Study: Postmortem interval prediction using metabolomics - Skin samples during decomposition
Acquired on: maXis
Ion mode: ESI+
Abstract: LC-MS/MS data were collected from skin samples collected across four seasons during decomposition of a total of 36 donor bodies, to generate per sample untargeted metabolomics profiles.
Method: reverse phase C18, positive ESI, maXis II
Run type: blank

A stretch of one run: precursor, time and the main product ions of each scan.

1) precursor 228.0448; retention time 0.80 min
228.0433 100
221.0698 12
215.0266 10
211.0941 44
209.1498 23
209.1156 11
209.0909 15
186.9825 17
173.1114 27
149.0547 34
143.0824 22
117.9846 22
109.0845 19
105.0319 50

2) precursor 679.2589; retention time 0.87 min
367.1349 8
366.1386 19
365.1363 100
365.0431 5
339.0583 4
337.0997 41
221.1164 4

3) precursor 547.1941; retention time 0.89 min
338.1090 28
337.1046 100
233.0758 20

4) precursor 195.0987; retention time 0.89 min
167.0671 42
161.0998 100
153.0017 62

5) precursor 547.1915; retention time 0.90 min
338.1067 15
337.1039 100
233.0776 15

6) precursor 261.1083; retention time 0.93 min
261.1091 100
257.8893 9
220.9640 6
196.9364 7

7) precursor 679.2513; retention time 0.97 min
367.1394 4
366.1343 15
365.1374 100
338.1105 7
337.1052 46

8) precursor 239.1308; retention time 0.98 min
223.1222 24
199.0123 15
164.0822 22
163.0802 100
163.0542 21
115.0752 14
105.0333 19

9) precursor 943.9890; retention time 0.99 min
943.9768 100
932.2487 5
902.0208 13
830.0794 4
809.9834 6
733.7889 5
684.8204 5
657.2057 5
612.0591 4
603.1560 7
598.7100 5
515.0063 6
451.4975 7
243.0940 4

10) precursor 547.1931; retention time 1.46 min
339.1059 5
338.1052 26
337.1028 100
233.0780 28

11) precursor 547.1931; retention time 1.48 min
339.1022 5
338.1091 20
337.1036 100
233.0720 15

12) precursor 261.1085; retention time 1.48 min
261.1075 100
149.0985 9
94.1483 15

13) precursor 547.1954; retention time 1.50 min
338.1072 23
338.0714 6
337.1019 100
233.0774 16

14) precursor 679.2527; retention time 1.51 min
366.1436 33
365.1357 100
338.1140 9
337.1047 47

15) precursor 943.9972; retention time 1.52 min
943.9959 100
903.0117 10
839.5008 15
826.5726 9
750.8598 9
659.2223 10
601.0005 9
598.5253 10
566.9610 9
529.2887 11
376.9819 12
281.1335 12
280.8371 11
236.1242 14

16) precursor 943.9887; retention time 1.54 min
943.9958 100
854.4005 6
703.0274 6
509.1071 8
489.9390 12
423.6641 5
405.1606 8
397.0497 7
379.0065 6
365.9144 6
349.2775 6
321.2382 10
320.9451 10
233.0167 10

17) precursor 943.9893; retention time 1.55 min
943.9844 100
658.9221 7
612.8444 8
534.1670 7
529.2289 10
468.1426 6
250.8828 7
224.8324 11

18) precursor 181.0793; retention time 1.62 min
177.9783 72
163.0766 100
159.9588 38
141.9463 48
109.0753 65
86.9334 61

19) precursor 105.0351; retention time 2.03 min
105.0693 14
105.0331 100
105.0157 21

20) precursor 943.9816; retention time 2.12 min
943.9844 100
810.6871 5
789.9683 5
776.0321 4
740.9907 6
714.7326 6
657.9848 5
583.0159 7
557.0119 5
434.6941 5
365.1329 9
365.1021 9
338.0893 6
233.0782 5

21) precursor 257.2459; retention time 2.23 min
241.2168 89
239.1333 77
236.0876 52
229.0807 100
217.0733 44
211.0888 55
200.1714 55
198.1894 73
187.0008 72
159.1366 59
158.1198 77
150.0560 77
103.0734 72
97.1049 72

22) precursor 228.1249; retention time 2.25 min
211.0914 88
193.1222 6
191.1680 12
191.1195 23
149.0588 100
105.0234 24

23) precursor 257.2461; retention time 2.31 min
257.2428 100
254.0947 20
252.9421 19
246.9423 24
240.1951 18
239.2404 24
239.1171 22
235.0860 32
216.9852 29
172.1406 26
163.0569 29
121.1077 22
112.0808 32
105.0225 29

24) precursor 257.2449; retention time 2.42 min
233.0306 28
231.0897 32
208.0137 50
187.1639 49
174.9789 44
163.0706 38
153.1287 33
118.0926 44
105.0360 100
103.0779 32
101.0573 55

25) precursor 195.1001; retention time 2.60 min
195.0984 100
177.1003 14
105.0331 10

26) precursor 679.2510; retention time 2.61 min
366.1393 25
365.1345 100
338.1104 8
337.1014 60

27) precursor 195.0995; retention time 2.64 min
195.0984 100
133.0836 3
113.9391 10

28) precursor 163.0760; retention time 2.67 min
163.0732 100
145.0970 11
121.9852 13
105.0362 62
105.0174 12
101.0198 15

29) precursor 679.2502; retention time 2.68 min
366.1394 26
365.1349 100
338.1102 11
337.1061 52

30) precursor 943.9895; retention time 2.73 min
944.0031 100
941.8528 13
940.9532 17
748.8303 13
679.3185 15
588.6811 12
399.1045 15
362.9302 16
337.0877 20
310.7676 11
306.9823 12
287.1205 23
234.0815 17
233.0721 25

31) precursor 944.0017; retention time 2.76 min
943.9977 100
656.0873 5
655.0782 4
578.7718 7
517.0352 5
466.1095 5
384.9043 7
339.2050 5
338.0836 12
337.0982 8
337.0646 5
336.9248 7
329.9315 10
261.0877 5

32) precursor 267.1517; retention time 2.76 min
261.0867 93
244.0515 82
243.1010 60
243.0366 100
221.1541 100
215.9889 18
215.2484 32
197.0054 57

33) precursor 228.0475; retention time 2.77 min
228.0455 100
211.1033 73
211.0832 43
209.1913 9
191.0284 11
153.0481 23
150.0657 28
149.0647 80
142.0700 14
114.0834 24
111.1126 24
105.0273 29
84.9558 23
75.9369 12

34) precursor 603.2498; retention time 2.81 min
455.0869 13
437.1159 15
407.0217 13
366.1363 35
365.1349 100
339.2216 15
337.0983 18
293.1465 12
282.1723 19
263.0710 14
261.0904 20
229.9349 19
154.1300 13
105.0313 12

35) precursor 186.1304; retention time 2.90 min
181.1269 22
181.1109 15
168.1082 22
165.1111 16
164.1132 22
163.9906 5
163.8598 8
163.1179 100
163.0876 39
145.1083 13
127.0967 18
125.9809 18
123.1161 7
121.0816 12

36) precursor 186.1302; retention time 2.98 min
182.1100 14
181.1335 13
170.0497 17
167.1093 24
164.1152 23
163.1146 100
153.0907 19
143.9945 18
139.1061 24
127.0952 12
81.0690 21

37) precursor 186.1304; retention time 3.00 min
186.1319 75
182.1335 14
181.1262 42
169.0781 12
163.1108 100
145.1196 15
145.0994 18
127.0886 18
105.0339 21

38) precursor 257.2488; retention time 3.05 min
257.2459 100
251.0179 18
244.9983 14
240.1303 12
235.0603 14
233.0385 14
213.0133 24
203.0282 20
167.1172 27
145.0873 14
137.1397 18
135.1171 17
105.0249 20
103.0739 20

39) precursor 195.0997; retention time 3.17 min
195.0981 100
136.0471 10
134.0162 14
124.0696 15

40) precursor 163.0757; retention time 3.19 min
163.0787 100
139.0273 12
116.9680 14
106.0393 15
105.9295 7
105.0570 3
105.0342 26

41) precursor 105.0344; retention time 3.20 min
105.0704 20
105.0333 100
104.9983 14

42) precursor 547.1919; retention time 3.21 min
338.1089 17
337.1051 100
233.0798 12

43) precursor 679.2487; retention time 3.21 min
366.1375 22
365.1349 100
338.1082 10
337.1039 52

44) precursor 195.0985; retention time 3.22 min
195.1020 100
165.2816 4

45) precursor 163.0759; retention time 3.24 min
163.0728 100
145.1064 9
105.0347 31
75.0275 3

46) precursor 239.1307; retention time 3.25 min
204.1434 6
163.0808 100
144.9946 12
105.0355 19
81.0696 11

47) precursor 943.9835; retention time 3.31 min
943.9956 100
903.0098 7
678.3772 5
652.5048 5
573.2426 5
534.0656 5
365.1305 8
341.0027 5
337.1024 14
330.9684 6
290.9210 7
268.1349 8
261.1141 8
233.0894 7

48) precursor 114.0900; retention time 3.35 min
114.0933 100
113.9598 18

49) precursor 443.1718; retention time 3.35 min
441.3187 14
438.9263 11
401.0683 9
345.1308 9
337.0943 7
303.1769 8
284.9828 9
281.0134 9
238.0955 9
234.0960 16
234.0791 21
233.0762 100
233.0237 13
149.0638 12

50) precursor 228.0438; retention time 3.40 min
228.0446 100
212.0870 16
211.1351 28
211.0760 23
191.1716 12
188.0983 13
180.1413 19
149.0633 53
137.0746 14
105.0325 22

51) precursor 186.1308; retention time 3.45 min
186.1305 100
182.1187 8
181.1258 18
181.0370 11
169.1256 14
164.1167 15
163.1185 93
145.1029 15
145.0661 5
128.0705 6
127.0962 13
107.0473 6
99.0635 11
97.0480 5

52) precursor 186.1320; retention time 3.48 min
186.1312 87
182.1328 6
181.1237 30
181.0714 7
169.0729 7
168.1228 6
164.1228 16
164.0766 7
163.1167 100
162.0133 6
145.0847 12
139.1105 8
127.0922 12
99.0553 6

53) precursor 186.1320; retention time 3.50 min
186.1320 83
182.1304 5
181.1242 41
181.0191 5
165.1199 5
164.1136 18
163.1128 100
163.0812 15
159.0350 4
146.1053 5
145.1083 19
143.0887 5
128.0980 4
117.0577 5

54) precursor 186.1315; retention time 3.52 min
186.1301 100
181.1228 15
181.0920 9
169.1264 7
169.0540 4
168.1091 5
167.1400 7
164.1162 12
163.1163 80
153.0780 4
147.0280 6
145.9325 7
145.1041 14
99.0658 9

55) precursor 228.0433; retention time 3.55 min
228.0453 100
211.0917 21
211.0680 12
199.0345 10
189.1132 13
185.0998 15
185.0660 13
169.0519 15
158.9543 12
149.0692 18
135.0798 12
127.1030 14
105.0362 31
80.9479 19

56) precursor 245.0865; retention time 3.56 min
227.1729 24
226.1567 5
209.1677 18
203.0321 100
190.1100 17
187.1007 15
154.9882 11
124.0814 20
105.0333 33
81.0711 18

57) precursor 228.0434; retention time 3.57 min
228.0410 100
213.1130 17
211.9439 8
211.0883 36
209.1606 22
191.1469 11
185.0932 16
162.0005 15
158.9706 19
149.0555 19
149.0340 21
113.0195 23

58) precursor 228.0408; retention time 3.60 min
228.0447 100
211.0965 13
211.0756 6
209.1534 7
191.1821 13
177.0981 9
167.0876 8
163.0248 8
151.0371 11
150.0663 9
149.0568 47
145.9521 9
127.1101 16
105.0340 16

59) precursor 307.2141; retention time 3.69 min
307.2130 100
305.2377 25
305.1626 20
290.1813 23
289.1834 28
251.1147 33
239.1105 39
239.0435 19
223.0880 20
198.9237 22
171.0128 32
155.0267 46
109.1069 20
105.0311 27

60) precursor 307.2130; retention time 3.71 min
307.2116 100
305.2596 17
303.1404 14
289.2635 18
289.1186 17
281.1198 25
267.0852 19
261.0920 32
247.2199 17
223.1169 58
223.0969 28
173.0046 18
172.0098 14
171.0169 25

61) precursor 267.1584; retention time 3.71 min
260.8241 32
249.1466 70
247.0902 98
243.0938 62
237.0907 61
221.0670 57
217.0801 38
215.0220 62
207.0801 59
199.0423 77
145.0211 82
87.0385 100

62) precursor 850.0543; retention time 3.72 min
809.0078 35
808.8801 21
808.0121 100
778.5153 17
675.9487 25
641.8356 19
584.9430 17
411.9750 19
341.0594 20
338.1233 27
337.1163 34
337.0590 16
337.0237 21
230.8244 15

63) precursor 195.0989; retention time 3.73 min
195.0984 100
177.1109 13
126.0624 18

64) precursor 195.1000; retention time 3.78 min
189.0423 85
179.0979 62
177.0555 88
176.9830 78
167.1120 68
152.9516 85
125.9551 100

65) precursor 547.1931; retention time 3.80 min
338.1107 23
337.1043 100
234.0774 4
233.0791 17

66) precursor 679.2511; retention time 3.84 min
366.1364 14
365.1358 100
338.1085 10
337.1044 60

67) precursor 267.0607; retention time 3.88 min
267.0610 100
265.1308 64
265.0739 49
263.1117 49
257.0946 38
252.0761 36
250.1853 64
247.2139 54
245.0578 45
243.0850 46
179.0945 39
167.0194 86
149.0603 51
105.0244 67

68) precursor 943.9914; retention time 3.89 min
944.0032 100
923.0991 7
778.2425 8
728.3335 6
656.9405 7
647.1725 6
633.0471 10
526.0338 8
392.0481 10
379.1789 11
375.0368 9
338.0845 11
337.1202 13
183.0999 6

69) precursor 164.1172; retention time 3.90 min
164.1178 47
145.1076 37
106.0311 54
105.0348 100

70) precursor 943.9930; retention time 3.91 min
943.9910 100
675.1272 7
627.0499 9
599.0045 6
459.2646 7
396.9114 8
369.1699 11
365.1374 11
351.2325 6
337.1230 8
337.0983 19
337.0533 8
325.1486 6
116.0701 10

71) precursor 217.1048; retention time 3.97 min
217.1045 100
215.0095 12
201.0852 18
201.0601 9
183.1051 19
160.9930 16
105.0337 58

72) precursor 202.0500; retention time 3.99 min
185.1200 49
184.0797 63
183.1233 59
179.1105 100
163.0161 27
155.1010 90

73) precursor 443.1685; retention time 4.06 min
440.2928 6
409.1882 7
390.0135 9
343.0933 10
339.1024 7
337.1462 7
337.0943 8
305.0236 5
261.1026 12
234.0787 20
233.0796 100
233.0195 13
231.0544 10
117.0919 10

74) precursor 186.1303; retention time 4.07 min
186.1266 100
182.1227 12
181.1252 11
175.0639 18
164.1168 26
163.1144 100
162.0073 12
145.1095 22
123.0781 18
107.0596 16
105.0250 20

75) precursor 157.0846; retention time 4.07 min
157.0826 100
122.1329 15
112.0986 17
99.0414 13

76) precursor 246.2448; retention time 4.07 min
203.0370 100
203.0088 77
189.0396 52
172.9434 33
116.8774 21
107.0843 57
105.0329 59

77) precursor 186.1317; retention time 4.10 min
186.1319 43
181.1324 27
171.0648 13
168.0945 5
164.1009 13
163.1172 100
151.0726 11
145.1126 16
135.0696 8
127.0908 13
127.0378 5
125.0952 20
121.0535 10
95.0450 13

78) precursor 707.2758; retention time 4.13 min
663.8550 6
417.1212 5
395.0559 9
367.1416 8
366.1306 18
366.0894 7
365.1383 100
365.0933 20
364.9981 4
342.9823 5
338.1108 5
337.1041 4
332.9832 4
264.0178 6

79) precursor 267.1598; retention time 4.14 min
249.1473 60
233.2121 56
193.1413 78
150.1076 75
141.1686 100

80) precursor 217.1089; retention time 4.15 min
199.1047 67
181.0693 98
109.0825 28
105.0270 100

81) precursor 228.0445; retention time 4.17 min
228.0449 100
211.1320 12
211.0881 24
209.1847 9
171.1362 11
149.0624 46
123.0780 15
109.1045 19
105.0316 8

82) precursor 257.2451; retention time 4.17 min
252.0763 33
239.1252 28
238.2133 26
216.1020 35
214.1612 35
165.0925 26
163.0776 100
150.0511 12
144.1109 28
101.0561 27

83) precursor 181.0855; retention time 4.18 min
181.0828 100
159.9738 28
107.0454 32
96.9666 24

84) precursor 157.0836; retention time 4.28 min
157.0851 100
121.0929 22
90.9787 18

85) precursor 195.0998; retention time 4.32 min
195.0984 100
195.0337 28
194.7905 7
194.1245 12

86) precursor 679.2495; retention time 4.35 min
366.1331 19
365.1355 100
338.1071 9
337.1033 46

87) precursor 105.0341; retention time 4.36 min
105.1379 3
105.0700 17
105.0351 100
105.0022 11

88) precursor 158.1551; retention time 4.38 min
158.1568 100
141.9521 2
141.0944 6
102.0838 7
87.8903 2

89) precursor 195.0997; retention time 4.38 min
195.0992 100
177.1047 18
124.1200 26

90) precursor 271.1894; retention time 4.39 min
271.1870 100
256.1110 5
228.8122 2
211.0930 10
202.0857 5
183.0602 7
149.0534 6
124.0890 12
95.0809 7
85.0932 9

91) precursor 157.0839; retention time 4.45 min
157.0838 100
111.1179 12
97.0178 22
95.0891 22
